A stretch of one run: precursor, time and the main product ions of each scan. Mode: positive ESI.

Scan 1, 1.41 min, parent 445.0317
```
134.060/53
224.000/100
242.010/24
272.024/32
273.031/42
296.023/51
297.031/71
314.034/36
315.042/63
339.041/35
```

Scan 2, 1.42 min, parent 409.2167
```
151.072/100
165.088/22
183.099/8
195.098/49
197.114/7
227.125/42
```

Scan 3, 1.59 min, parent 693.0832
```
357.037/100
358.040/19
359.034/90
```

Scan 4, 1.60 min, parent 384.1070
```
139.072/23
151.072/48
183.099/20
290.035/36
291.028/79
302.035/61
303.028/100
320.045/20
321.039/26
337.070/39
```

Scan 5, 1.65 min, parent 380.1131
```
190.086/8
245.024/5
257.024/12
287.034/85
288.037/7
299.034/100
300.037/10
317.045/35
335.055/14
380.111/5
```

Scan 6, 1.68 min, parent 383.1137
```
151.073/12
259.021/15
289.031/74
290.035/18
291.029/15
301.031/100
302.034/26
303.029/17
319.040/29
337.050/10
```

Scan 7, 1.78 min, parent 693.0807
```
357.037/100
358.041/20
359.034/80
360.038/7
```

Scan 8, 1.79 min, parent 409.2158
```
74.096/21
151.072/100
165.088/53
183.098/18
195.099/98
197.114/7
227.125/50
```

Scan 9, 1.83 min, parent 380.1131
```
130.065/5
190.086/8
257.024/14
287.034/77
288.037/6
299.034/100
300.038/9
317.045/34
335.055/14
380.112/5
```

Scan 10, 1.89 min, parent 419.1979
```
161.055/5
205.081/74
237.107/21
249.107/100
250.110/6
419.199/21
```

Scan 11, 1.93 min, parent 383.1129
```
151.072/38
183.099/20
228.196/17
259.021/19
289.031/70
290.034/16
301.031/100
302.035/20
303.028/17
319.043/24
```

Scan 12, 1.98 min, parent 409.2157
```
69.070/4
74.096/5
151.072/67
153.088/15
163.072/9
165.088/35
183.099/22
195.099/100
227.124/34
```

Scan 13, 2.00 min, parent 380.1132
```
190.086/5
257.024/12
287.034/73
299.034/100
317.045/32
335.055/10
```

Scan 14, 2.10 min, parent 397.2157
```
139.073/20
151.072/100
153.088/30
163.072/13
165.088/36
181.083/11
183.099/72
195.099/54
227.125/17
333.163/21
```

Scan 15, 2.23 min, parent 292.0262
```
95.085/6
123.080/5
194.974/5
223.005/100
224.008/7
229.086/9
257.080/45
270.041/5
275.091/15
288.053/7
```

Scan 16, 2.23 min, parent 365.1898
```
120.057/99
122.054/27
123.117/21
139.072/10
151.072/100
165.088/52
183.099/47
195.099/83
227.125/27
365.191/10
```

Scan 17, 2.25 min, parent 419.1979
```
161.054/6
205.081/42
237.107/14
249.107/100
250.110/6
419.198/19
```

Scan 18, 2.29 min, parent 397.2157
```
139.072/27
141.088/16
151.072/93
153.088/59
165.088/80
181.083/23
183.099/83
195.099/100
227.125/39
333.163/44
```

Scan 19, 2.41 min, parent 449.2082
```
161.054/7
173.054/26
205.080/79
217.081/12
237.107/24
249.107/45
355.145/5
387.171/100
388.174/8
419.197/30
```

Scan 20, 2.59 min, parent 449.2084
```
161.054/9
173.054/11
205.081/30
217.080/14
231.065/12
237.107/12
249.107/100
387.171/56
388.174/5
419.198/26
```

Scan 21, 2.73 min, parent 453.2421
```
100.076/8
151.072/78
163.072/13
165.088/48
195.099/100
196.102/5
197.114/7
227.125/30
271.151/12
289.162/5
```

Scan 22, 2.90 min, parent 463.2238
```
205.080/24
237.107/12
249.107/100
250.109/5
309.977/8
463.223/27
```

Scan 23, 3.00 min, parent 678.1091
```
273.043/21
291.054/100
307.048/30
309.064/55
333.027/16
351.038/49
369.048/26
397.042/24
637.085/21
655.095/19
```

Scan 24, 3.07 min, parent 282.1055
```
150.091/4
189.091/7
203.070/8
217.086/17
218.089/4
219.101/13
227.070/6
245.081/100
246.084/29
263.091/8
```

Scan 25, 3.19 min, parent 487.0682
```
287.070/29
305.080/13
315.064/100
316.068/14
333.075/20
339.064/12
367.059/27
385.069/14
387.031/8
397.015/9
```

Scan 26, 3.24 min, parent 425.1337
```
123.055/100
241.085/5
259.096/9
285.075/29
301.031/5
303.086/15
```

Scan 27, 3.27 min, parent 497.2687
```
151.072/27
163.072/9
165.088/73
195.099/100
227.125/8
239.125/10
271.151/10
289.161/8
```

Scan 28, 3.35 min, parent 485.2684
```
151.072/41
153.088/22
163.072/81
165.088/33
183.099/30
195.099/49
209.114/17
227.125/23
239.125/100
357.163/19
```

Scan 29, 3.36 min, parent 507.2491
```
205.081/26
237.107/8
249.107/43
261.107/5
281.133/13
293.133/100
294.136/6
466.113/4
475.224/6
507.250/42
```

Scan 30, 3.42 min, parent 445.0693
```
296.055/21
310.070/100
311.075/19
342.062/97
344.058/44
353.076/80
354.079/11
399.081/79
400.085/11
445.069/18
```

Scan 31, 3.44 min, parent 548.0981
```
182.060/10
315.112/6
316.120/13
333.122/6
334.130/12
368.068/16
486.097/26
504.108/100
505.111/15
548.098/5
```

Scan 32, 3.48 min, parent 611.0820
```
217.086/28
261.075/22
289.015/34
290.022/27
307.026/26
333.003/32
351.015/24
523.104/29
531.073/55
549.083/100
```

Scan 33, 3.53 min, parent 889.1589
```
217.086/19
261.075/20
290.023/81
303.049/24
523.103/45
531.073/40
536.075/52
537.078/23
549.083/100
550.088/18
```

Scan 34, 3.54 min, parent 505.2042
```
139.073/23
151.072/100
153.088/22
184.097/55
267.170/84
273.075/53
291.085/23
295.165/94
303.085/24
441.151/40
```

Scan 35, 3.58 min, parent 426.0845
```
219.065/17
231.065/100
247.061/49
259.060/46
275.036/26
275.057/26
276.038/16
319.063/12
391.047/32
408.107/57
```

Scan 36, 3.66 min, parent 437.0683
```
287.070/51
288.075/9
299.070/51
300.073/7
315.065/60
316.072/100
317.077/18
437.068/37
```

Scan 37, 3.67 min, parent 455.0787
```
257.089/6
287.070/100
288.074/17
307.059/5
315.064/87
316.071/44
317.076/6
333.075/15
437.068/4
455.081/4
```

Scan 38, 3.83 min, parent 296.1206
```
193.049/33
203.106/65
213.091/20
217.085/35
231.101/44
241.085/96
242.089/28
259.096/100
260.099/31
277.106/57
```

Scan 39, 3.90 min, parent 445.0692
```
296.055/19
298.073/11
310.070/100
311.075/17
342.062/89
344.058/40
353.076/76
399.081/75
400.085/10
445.069/21
```

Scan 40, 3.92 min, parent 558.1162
```
163.072/5
207.099/5
337.063/18
365.058/100
366.061/10
383.069/38
411.064/61
412.066/6
467.111/4
495.106/5
```

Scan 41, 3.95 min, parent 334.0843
```
130.065/9
247.075/9
257.080/26
270.042/65
275.092/12
288.052/64
293.058/100
294.060/9
311.068/21
334.084/24
```

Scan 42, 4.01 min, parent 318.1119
```
161.096/11
179.106/10
254.069/13
272.080/100
273.084/7
273.131/6
283.132/6
290.090/29
295.096/19
301.142/8
```

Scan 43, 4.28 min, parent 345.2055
```
109.101/36
123.044/29
145.101/66
159.117/42
186.112/42
187.148/72
201.163/49
309.182/29
327.195/90
345.208/100
```

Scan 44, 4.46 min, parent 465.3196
```
85.065/73
113.060/67
190.062/53
191.070/74
269.190/57
276.044/67
287.200/71
429.298/62
447.309/65
465.317/100
```

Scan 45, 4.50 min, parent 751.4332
```
247.166/30
387.213/100
388.217/14
```

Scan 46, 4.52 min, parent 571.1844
```
307.013/59
310.064/11
335.008/35
356.070/36
363.075/15
374.080/40
391.070/100
392.076/21
431.138/52
571.185/79
```

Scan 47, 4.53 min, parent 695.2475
```
235.041/12
267.031/96
329.083/19
357.077/19
375.088/98
376.091/13
393.099/100
394.102/14
416.115/23
695.249/99
```

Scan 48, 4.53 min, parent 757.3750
```
203.104/5
343.151/19
401.194/4
437.215/100
438.218/16
```

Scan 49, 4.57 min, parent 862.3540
```
336.003/12
345.016/5
392.065/84
393.068/9
448.128/100
449.131/12
```

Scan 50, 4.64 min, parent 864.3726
```
336.003/11
345.016/4
392.065/84
393.068/20
448.128/100
449.131/28
450.133/5
667.264/8
```

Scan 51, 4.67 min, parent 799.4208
```
437.215/14
438.218/13
439.230/100
440.233/15
```

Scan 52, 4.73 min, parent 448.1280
```
203.179/12
297.221/11
336.003/17
392.066/70
393.068/8
393.278/15
411.288/100
412.292/39
429.298/20
448.132/36
```

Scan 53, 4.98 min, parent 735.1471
```
231.047/27
259.042/64
270.076/69
271.083/39
276.068/54
302.047/32
427.058/33
445.069/100
446.073/18
591.114/28
```

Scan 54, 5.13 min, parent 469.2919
```
272.091/8
296.091/27
297.095/3
338.102/2
406.166/2
409.267/3
441.095/2
451.186/9
452.190/2
469.291/100
```

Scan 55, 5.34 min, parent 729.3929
```
163.036/9
215.127/15
243.135/19
369.203/11
383.182/100
384.185/13
```

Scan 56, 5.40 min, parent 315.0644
```
273.075/100
274.078/25
315.061/35
```

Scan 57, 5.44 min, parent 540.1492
```
177.054/14
205.049/33
233.044/100
234.047/7
523.064/10
```

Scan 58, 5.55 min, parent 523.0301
```
233.044/56
295.083/93
313.094/75
314.048/100
358.038/53
376.048/74
459.099/79
467.028/50
477.111/90
505.104/50
```

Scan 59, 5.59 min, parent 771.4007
```
134.060/20
152.070/17
177.052/14
243.135/13
383.218/6
397.198/100
398.201/14
```

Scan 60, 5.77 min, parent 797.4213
```
177.052/17
229.156/21
383.218/100
384.222/14
437.192/52
438.196/8
```

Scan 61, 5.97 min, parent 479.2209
```
306.279/100
307.282/32
394.167/29
412.179/93
413.181/13
430.189/12
435.194/36
437.191/7
438.229/15
456.204/7
```

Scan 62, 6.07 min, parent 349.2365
```
81.070/16
95.049/16
95.085/18
109.101/44
123.044/18
135.117/16
141.054/18
313.215/24
331.226/41
349.234/100
```

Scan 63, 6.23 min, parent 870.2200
```
191.070/26
243.065/37
257.044/70
273.075/98
275.055/39
473.122/19
489.117/19
527.096/25
545.107/100
546.109/21
```

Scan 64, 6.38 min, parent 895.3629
```
296.065/100
297.070/11
459.177/41
460.180/5
```

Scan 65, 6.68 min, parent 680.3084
```
412.156/34
421.141/13
438.144/21
440.188/12
465.131/100
466.134/12
609.260/80
610.264/18
637.292/29
680.308/47
```

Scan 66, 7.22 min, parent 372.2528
```
84.044/17
152.070/13
156.065/12
161.132/11
177.163/9
178.086/32
196.096/80
217.195/14
229.195/22
372.250/100
```

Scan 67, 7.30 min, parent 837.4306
```
394.167/50
412.178/100
413.182/13
430.189/9
435.194/42
436.198/7
749.380/28
750.384/9
793.406/31
794.410/12
```

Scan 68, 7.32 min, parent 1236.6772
```
394.167/48
412.178/100
413.181/9
430.189/10
435.194/41
749.380/60
750.383/12
793.406/89
794.409/17
837.432/33
```

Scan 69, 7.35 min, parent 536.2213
```
408.125/21
409.137/5
410.140/50
411.143/7
451.167/6
454.166/100
455.170/16
472.177/7
495.194/37
496.196/6
```

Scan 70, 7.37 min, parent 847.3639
```
201.163/13
336.003/13
392.065/98
393.068/12
432.097/18
448.128/100
449.132/21
476.123/36
606.237/17
650.263/10
```

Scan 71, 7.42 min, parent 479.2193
```
394.167/32
395.170/5
412.178/100
413.182/12
430.189/11
435.194/51
436.197/8
456.205/7
```

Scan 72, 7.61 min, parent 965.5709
```
355.223/20
481.291/100
482.294/15
507.270/74
508.273/12
```

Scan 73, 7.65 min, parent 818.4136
```
419.175/100
420.179/13
577.284/8
621.309/17
```

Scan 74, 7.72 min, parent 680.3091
```
364.071/13
412.156/35
421.141/13
438.144/25
465.131/100
466.133/13
609.260/95
610.264/19
637.292/30
680.308/46
```

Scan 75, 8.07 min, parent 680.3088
```
364.071/14
412.156/38
421.141/14
438.144/26
465.131/100
466.133/13
609.260/94
610.263/21
637.292/28
680.309/47
```

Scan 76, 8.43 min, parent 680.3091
```
309.278/22
364.071/14
412.156/40
421.141/14
438.144/28
465.131/100
609.260/99
610.263/21
637.292/29
680.309/46
```

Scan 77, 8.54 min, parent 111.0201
```
68.049/7
69.070/5
87.004/17
88.004/100
89.002/24
93.070/5
97.009/66
98.007/18
100.011/9
111.020/44
```

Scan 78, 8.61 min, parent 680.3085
```
364.071/11
412.156/36
421.141/12
438.143/25
465.131/100
466.134/14
609.260/95
610.263/23
637.292/29
680.308/44
```

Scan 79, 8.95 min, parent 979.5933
```
306.278/12
365.104/5
421.130/3
537.302/35
538.306/6
575.502/3
699.353/43
700.357/9
817.540/5
979.593/100
```

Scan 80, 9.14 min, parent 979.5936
```
199.133/7
306.278/11
309.278/6
537.302/29
538.306/5
575.502/3
699.354/41
700.357/7
817.541/5
979.593/100
```

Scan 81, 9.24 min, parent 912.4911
```
412.156/90
430.167/31
484.213/100
501.217/46
502.224/61
525.240/44
697.313/23
841.441/68
869.473/26
912.491/72
```

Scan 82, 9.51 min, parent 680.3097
```
412.156/34
421.141/13
438.144/24
465.131/100
466.134/14
609.260/93
610.264/21
637.292/27
663.370/14
680.307/43
```

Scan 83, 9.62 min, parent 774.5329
```
184.073/63
257.080/53
275.091/49
303.086/71
321.096/99
359.148/48
367.101/47
377.159/66
423.164/50
433.221/100
```

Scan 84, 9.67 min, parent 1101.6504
```
347.094/5
509.147/5
521.307/4
567.187/5
777.545/3
821.411/10
822.416/2
845.410/19
846.413/5
1101.651/100
```

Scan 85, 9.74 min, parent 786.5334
```
86.096/8
184.073/100
269.080/6
287.091/6
315.086/10
333.096/13
379.101/7
389.159/9
435.164/7
445.221/10
```

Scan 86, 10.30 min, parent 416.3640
```
150.067/27
151.075/97
152.083/11
164.083/5
177.091/4
191.106/31
200.092/7
398.269/7
416.364/100
```

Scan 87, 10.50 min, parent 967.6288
```
85.029/3
91.040/2
97.029/2
347.094/4
405.136/6
523.323/11
685.374/32
686.375/5
805.577/3
967.625/100
```

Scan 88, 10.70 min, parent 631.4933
```
319.224/9
362.187/18
418.250/44
474.312/100
475.316/17
530.375/47
531.377/10
586.437/61
587.441/16
631.488/50
```

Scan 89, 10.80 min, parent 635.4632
```
163.036/8
277.215/1
495.416/33
496.420/7
617.517/2
635.463/100
```

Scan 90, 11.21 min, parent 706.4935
```
383.140/20
439.202/48
495.265/100
496.268/22
551.328/56
552.331/15
607.390/61
608.394/17
663.452/56
664.456/18
```

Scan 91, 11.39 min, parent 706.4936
```
383.140/17
439.202/45
495.265/100
496.268/22
551.328/53
552.331/13
607.390/51
608.393/14
663.452/44
664.456/15
```

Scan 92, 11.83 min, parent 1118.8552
```
220.094/23
319.224/7
321.240/17
639.495/15
641.510/12
920.739/9
921.748/100
922.752/24
1118.854/70
```

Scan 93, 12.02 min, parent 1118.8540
```
220.090/22
319.223/6
321.239/16
639.494/16
640.495/4
641.509/13
920.733/13
921.748/100
922.752/22
1118.855/76
```

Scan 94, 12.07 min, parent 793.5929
```
81.068/17
95.084/16
109.099/17
120.964/27
195.099/18
198.974/28
337.273/39
457.232/100
513.354/29
793.601/93
```

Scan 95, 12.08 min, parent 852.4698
```
124.937/23
142.948/9
176.992/5
198.974/5
448.219/10
461.203/19
479.213/11
575.500/5
784.483/100
785.486/25
```

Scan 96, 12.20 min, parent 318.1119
```
254.069/13
254.844/7
272.080/100
272.854/14
273.084/6
277.087/7
290.091/28
295.096/40
295.870/7
318.113/13
```

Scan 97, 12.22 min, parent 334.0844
```
158.974/7
252.031/6
270.042/56
288.052/59
289.055/5
293.058/100
294.061/10
311.068/25
334.084/47
```

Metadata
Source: Alternaria
MS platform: Q Exactive
Method: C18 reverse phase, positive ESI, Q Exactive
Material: fungal culture extract
Extract: ethyl acetate
Time: 3 weeks
Project: Chemical and Genetic Fungal Diversity
MassIVE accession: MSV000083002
